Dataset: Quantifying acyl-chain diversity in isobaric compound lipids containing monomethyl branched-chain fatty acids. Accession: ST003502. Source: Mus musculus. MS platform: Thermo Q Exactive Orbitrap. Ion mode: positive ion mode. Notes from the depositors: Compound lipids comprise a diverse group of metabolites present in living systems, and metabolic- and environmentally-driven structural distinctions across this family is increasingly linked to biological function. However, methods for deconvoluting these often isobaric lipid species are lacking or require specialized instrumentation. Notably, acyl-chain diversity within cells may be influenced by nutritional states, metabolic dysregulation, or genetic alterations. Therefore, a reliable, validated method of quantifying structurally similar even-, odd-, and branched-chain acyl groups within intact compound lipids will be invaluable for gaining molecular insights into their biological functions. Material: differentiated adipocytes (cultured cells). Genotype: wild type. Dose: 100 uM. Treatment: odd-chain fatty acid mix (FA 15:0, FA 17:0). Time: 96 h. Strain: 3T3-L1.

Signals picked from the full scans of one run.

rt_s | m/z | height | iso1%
1460 | 436.3415 | 3.8e6 | -
1460 | 492.4041 | 3.8e6 | 36
1460 | 887.7104 | 2.0e6 | 55
1460 | 926.8164 | 6.4e5 | 85
1460 | 940.8324 | 5.9e5 | 72
1460 | 765.5775 | 4.0e5 | -
1460 | 756.6977 | 3.6e5 | -
1460 | 545.4561 | 3.5e5 | -
1461 | 877.6679 | 3.4e5 | 70
1462 | 925.7231 | 2.0e6 | 59
1462 | 875.7077 | 1.0e6 | -
1462 | 1638.3788 | 5.4e5 | -
1462 | 448.3496 | 4.6e5 | -
1462 | 1613.3717 | 4.6e5 | -
1462 | 948.7970 | 3.5e5 | -
1464 | 864.6948 | 6.8e5 | -
1464 | 371.1006 | 5.6e5 | -
1464 | 950.8161 | 5.1e5 | -
1464 | 853.6649 | 3.3e6 | 45
1464 | 1652.4001 | 1.7e6 | 117
1464 | 880.7123 | 1.2e6 | -
1464 | 208.4338 | 4.0e5 | -
1465 | 1626.3810 | 2.7e6 | 108
1465 | 208.1832 | 6.2e5 | -
1466 | 873.6894 | 1.2e6 | 61
1467 | 778.6902 | 3.9e6 | -
1467 | 832.8040 | 2.6e6 | -
1467 | 764.6756 | 2.5e6 | -
1467 | 663.4521 | 2.4e6 | 51
1467 | 790.6914 | 2.2e6 | -
1467 | 791.6994 | 2.1e6 | -
1467 | 815.7086 | 1.3e6 | -
1467 | 565.5682 | 1.2e6 | -
1468 | 1600.3675 | 3.7e6 | 123
1468 | 827.6541 | 3.5e6 | 71
1468 | 807.6240 | 1.3e6 | -
1468 | 201.6792 | 1.2e6 | -
1468 | 201.9301 | 5.6e5 | -
1469 | 533.4560 | 3.8e6 | 45
1469 | 1596.4161 | 5.8e5 | -
1469 | 237.2207 | 3.9e5 | -
1469 | 1574.3498 | 2.2e6 | -
1469 | 1570.3967 | 6.0e5 | -
1470 | 507.4405 | 3.9e6 | 35
1470 | 1575.3537 | 3.6e6 | 43
1470 | 789.6977 | 1.7e6 | -
1470 | 495.4405 | 1.5e6 | 32
1470 | 206.0464 | 3.6e5 | -
1471 | 824.7695 | 3.7e6 | 49
1471 | 563.5030 | 2.7e6 | 35
1471 | 481.4246 | 1.1e6 | -
1471 | 1548.3335 | 1.1e6 | 126
1471 | 1653.3984 | 4.8e5 | -
1472 | 928.8301 | 1.3e6 | 79
1472 | 511.4628 | 3.8e5 | -
1472 | 461.3622 | 3.4e5 | -
1473 | 863.7093 | 3.3e6 | -
1473 | 537.4880 | 2.0e6 | 33
1473 | 787.6655 | 1.8e6 | -
1473 | 759.6465 | 1.6e6 | 41
1473 | 801.6385 | 1.6e6 | 47
1473 | 887.7113 | 1.0e6 | 54
1473 | 869.8009 | 6.1e5 | -
1473 | 519.4398 | 6.0e5 | -
1473 | 1522.3214 | 5.4e5 | -
1473 | 493.4242 | 5.0e5 | -
1474 | 915.8170 | 8.5e5 | -
1474 | 942.8438 | 7.7e5 | -
1474 | 901.8028 | 5.7e5 | -
1474 | 765.6795 | 4.7e5 | -
1475 | 862.6976 | 5.2e5 | -
1475 | 724.6812 | 4.5e5 | -
1475 | 448.3500 | 4.7e5 | -
1476 | 760.5839 | 2.8e6 | 47
1476 | 732.5535 | 2.1e6 | -
1476 | 746.5705 | 1.6e6 | 37
1476 | 774.5999 | 1.1e6 | -
1476 | 779.6938 | 1.0e6 | -
1476 | 788.6127 | 1.0e6 | -
1476 | 752.6757 | 8.6e5 | -
1476 | 758.5706 | 8.6e5 | -
1476 | 764.5743 | 8.5e5 | -
1476 | 738.6617 | 7.5e5 | -
1476 | 816.7066 | 6.3e5 | -
1476 | 451.3604 | 5.6e5 | -
1476 | 750.5568 | 5.5e5 | -
1476 | 797.6635 | 5.0e5 | 54
1476 | 861.6931 | 4.5e5 | -
1476 | 740.6726 | 4.3e5 | -
1477 | 864.7140 | 1.9e6 | 39
1477 | 879.6829 | 3.9e5 | -
1478 | 952.8306 | 7.4e5 | -
1479 | 492.4042 | 3.7e6 | -
1479 | 436.3415 | 3.3e6 | 31
1479 | 927.7416 | 8.0e5 | 56
1479 | 407.2558 | 7.4e5 | -
1479 | 938.8158 | 6.5e5 | 64
1480 | 450.3574 | 2.0e6 | -
1480 | 413.2656 | 1.6e6 | 26
1480 | 940.8327 | 1.4e6 | 75
1480 | 799.6788 | 1.4e6 | -
1480 | 954.8454 | 1.3e6 | 47
1480 | 926.8162 | 1.3e6 | 55
1480 | 900.7983 | 1.2e6 | -
1480 | 912.7987 | 1.1e6 | 66
1480 | 917.7006 | 6.8e5 | 55
1480 | 891.6840 | 6.4e5 | 52
1480 | 981.8669 | 5.7e5 | -
1480 | 980.8600 | 4.6e5 | -
1481 | 479.3921 | 2.7e6 | 17
1481 | 966.8472 | 1.0e6 | 58
1481 | 953.8343 | 5.2e5 | -
1481 | 864.7624 | 4.8e5 | -
1481 | 934.7858 | 2.9e6 | 68
1481 | 1667.4153 | 5.7e5 | -
1482 | 878.7613 | 8.1e5 | -
1482 | 770.7121 | 6.8e5 | -
1483 | 867.6821 | 3.3e6 | 74
1483 | 1680.4296 | 2.5e6 | 102
1483 | 913.7242 | 1.4e6 | 71
1484 | 829.7270 | 1.9e6 | 68
1484 | 211.6870 | 9.7e5 | -
1484 | 948.8003 | 6.0e5 | -
1485 | 1654.4135 | 3.0e6 | 97
1485 | 211.9379 | 5.1e5 | -
1486 | 561.4874 | 3.7e6 | 53
1486 | 1628.3971 | 3.6e6 | 103
1486 | 846.6221 | 1.0e6 | -
1487 | 1623.4423 | 1.8e6 | 113
1487 | 205.4340 | 1.1e6 | -
1488 | 205.1832 | 2.0e6 | -
1488 | 237.2209 | 1.2e6 | -
1488 | 311.2574 | 1.1e6 | -
1488 | 205.3109 | 5.2e5 | -
1489 | 803.7094 | 3.2e6 | 77
1489 | 794.8220 | 3.1e6 | -
1489 | 1602.3822 | 2.9e6 | -
1489 | 820.8649 | 2.4e6 | -
1489 | 1597.4248 | 1.7e6 | 110
1489 | 1631.4026 | 9.8e5 | -
1490 | 313.2730 | 7.1e5 | -
1491 | 1604.3897 | 2.4e6 | -
1492 | 509.4560 | 2.2e6 | 43
1492 | 1571.4117 | 1.4e6 | 89
1492 | 578.5223 | 1.0e6 | -
1492 | 533.4554 | 4.5e5 | -
1492 | 1576.3672 | 2.1e6 | 105
1493 | 1603.3867 | 3.6e6 | -
1493 | 495.4399 | 3.4e6 | 41
1493 | 773.6646 | 2.5e6 | -
1493 | 825.7741 | 1.9e6 | -
1493 | 882.8105 | 1.9e6 | 70
1493 | 943.8497 | 1.2e6 | -
1493 | 856.7976 | 1.1e6 | -
1493 | 828.7046 | 1.1e6 | -
1493 | 764.7103 | 1.1e6 | -
1493 | 507.4402 | 5.1e5 | -
1494 | 846.6857 | 1.1e6 | -
1494 | 1605.3924 | 9.5e5 | -
1495 | 551.5031 | 3.0e6 | 51
1495 | 815.6530 | 2.3e6 | 50
1495 | 793.7091 | 1.6e6 | -
1495 | 766.6914 | 8.8e5 | -
1495 | 1550.3507 | 7.0e5 | 97
1495 | 493.4249 | 5.1e5 | -
1495 | 574.4908 | 4.8e5 | -
1496 | 1680.4268 | 7.7e5 | -
1496 | 875.7113 | 6.9e5 | 82
1496 | 837.6949 | 6.7e5 | -
1497 | 738.6951 | 5.2e5 | -
1497 | 573.4877 | 9.9e5 | -
1497 | 519.4406 | 7.8e5 | -
1497 | 480.3948 | 4.8e5 | -
1497 | 634.4513 | 4.7e5 | -
1498 | 936.8007 | 1.4e6 | 70
1498 | 776.7125 | 1.1e6 | 51
1498 | 956.8638 | 9.3e5 | 69
1498 | 868.6855 | 8.7e5 | 49
1498 | 904.7453 | 5.8e5 | -
1498 | 1617.4018 | 4.3e5 | -
1498 | 893.6985 | 3.5e5 | -
1499 | 450.3570 | 1.6e6 | 29
1499 | 915.7409 | 1.6e6 | 58
1499 | 750.6972 | 5.6e5 | -
1500 | 492.4040 | 3.5e6 | 30
1500 | 413.2657 | 9.5e5 | -
1500 | 926.8086 | 9.4e5 | 56
1500 | 419.3149 | 6.6e5 | -
1500 | 1642.4136 | 5.0e5 | 115
1500 | 435.3211 | 3.5e5 | -
1500 | 980.8639 | 3.5e5 | -
1501 | 889.7253 | 3.4e6 | 68
1501 | 436.3414 | 2.7e6 | 36
1501 | 928.8323 | 1.1e6 | -
1501 | 940.8304 | 8.1e5 | 86
1501 | 953.7572 | 5.4e5 | -
1501 | 448.3498 | 5.3e5 | -
1502 | 406.2522 | 2.1e6 | -
1502 | 863.7116 | 1.8e6 | 68
1502 | 942.8480 | 1.6e6 | -
